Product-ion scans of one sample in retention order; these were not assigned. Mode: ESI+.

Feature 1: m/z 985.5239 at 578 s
89.060 [142]
91.059 [62]
95.017 [75]
103.076 [999]
104.080 [55]
133.088 [74]
147.049 [60]
147.103 [213]

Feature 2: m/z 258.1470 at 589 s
95.062 [421]
109.076 [376]
110.073 [761]
112.087 [573]
122.071 [555]
134.071 [519]
136.088 [657]
137.084 [427]
148.089 [529]
149.084 [493]
150.102 [329]
151.098 [554]
155.072 [344]
163.100 [386]
175.100 [719]
176.092 [368]
177.116 [455]
190.109 [345]
200.096 [357]
216.125 [638]
217.120 [612]
258.146 [999]

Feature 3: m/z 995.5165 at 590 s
89.061 [105]
91.059 [68]
95.017 [64]
103.076 [999]
104.080 [56]
133.088 [57]
147.049 [60]
147.104 [171]
225.046 [45]

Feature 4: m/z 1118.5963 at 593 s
89.060 [104]
95.017 [60]
103.076 [999]
104.080 [63]
133.088 [58]
147.049 [69]
147.102 [179]
225.047 [65]

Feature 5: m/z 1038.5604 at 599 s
89.060 [112]
91.059 [58]
95.017 [62]
103.076 [999]
104.080 [67]
133.088 [71]
147.049 [46]
147.102 [179]
225.046 [54]
299.067 [56]

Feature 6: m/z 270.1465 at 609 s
95.061 [270]
110.072 [500]
112.087 [292]
122.071 [459]
134.073 [305]
136.087 [391]
137.084 [380]
147.068 [292]
148.089 [322]
149.082 [411]
151.100 [251]
161.082 [400]
163.098 [385]
175.100 [297]
187.098 [408]
188.096 [486]
189.114 [302]
190.108 [264]
202.109 [337]
228.125 [356]
229.124 [543]
270.147 [999]

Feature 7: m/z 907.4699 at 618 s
89.061 [119]
95.017 [56]
103.076 [999]
104.080 [67]
133.088 [69]
147.102 [147]
167.058 [56]

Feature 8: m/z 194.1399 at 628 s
83.061 [298]
85.076 [339]
95.061 [288]
97.076 [319]
98.072 [238]
109.076 [287]
110.072 [496]
111.080 [198]
111.092 [586]
112.087 [759]
123.067 [232]
124.087 [255]
136.087 [999]
137.109 [205]
138.103 [314]
149.084 [399]
150.102 [241]
151.100 [384]
152.120 [267]
153.113 [446]
177.113 [608]
194.143 [624]

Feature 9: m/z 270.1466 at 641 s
95.062 [299]
98.073 [243]
110.072 [517]
122.071 [329]
124.089 [246]
134.073 [241]
136.087 [352]
137.084 [283]
148.089 [358]
149.084 [334]
161.082 [287]
163.100 [419]
173.082 [253]
175.100 [246]
187.098 [359]
188.093 [381]
189.116 [340]
190.111 [298]
202.112 [299]
228.125 [347]
229.123 [617]
270.146 [999]

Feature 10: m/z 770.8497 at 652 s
90.977 [468]
158.964 [461]
184.073 [179]
226.951 [999]
294.944 [105]
362.927 [160]
430.919 [46]

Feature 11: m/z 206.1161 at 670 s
84.960 [999]
102.971 [294]
113.964 [250]
114.966 [49]
115.964 [827]
116.973 [49]
120.981 [174]
125.986 [120]
131.974 [186]
132.978 [49]
133.975 [376]
143.997 [521]
148.089 [44]
149.062 [58]
162.007 [84]
165.116 [46]
165.991 [70]
179.002 [44]
184.004 [154]

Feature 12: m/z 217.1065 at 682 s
83.050 [148]
87.045 [42]
89.061 [86]
101.060 [122]
111.044 [397]
113.965 [58]
127.077 [44]
129.055 [189]
155.072 [999]
155.977 [102]
156.074 [98]
173.081 [624]
174.087 [66]
194.946 [202]
199.099 [84]
208.886 [51]
217.106 [896]

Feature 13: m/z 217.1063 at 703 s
83.050 [119]
89.061 [66]
101.061 [101]
111.046 [435]
112.049 [40]
127.077 [65]
129.055 [171]
155.070 [833]
155.977 [66]
156.073 [90]
173.081 [610]
174.087 [65]
193.951 [61]
194.943 [861]
195.943 [111]
199.097 [78]
212.954 [81]
217.106 [999]

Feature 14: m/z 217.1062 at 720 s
83.050 [106]
89.061 [48]
101.060 [77]
111.044 [382]
127.077 [37]
129.055 [136]
155.070 [741]
155.977 [46]
156.075 [56]
172.955 [33]
173.081 [569]
174.087 [50]
193.947 [71]
194.943 [822]
195.946 [110]
199.099 [60]
212.954 [97]
217.106 [999]

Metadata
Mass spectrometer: Q Exactive
Study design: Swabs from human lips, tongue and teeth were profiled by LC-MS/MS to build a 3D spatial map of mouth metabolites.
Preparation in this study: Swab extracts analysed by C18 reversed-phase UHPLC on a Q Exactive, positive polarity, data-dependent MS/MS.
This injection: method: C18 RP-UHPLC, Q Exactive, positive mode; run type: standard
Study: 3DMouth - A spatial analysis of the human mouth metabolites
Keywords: Human, Swab, Mouth, Teeth
Repository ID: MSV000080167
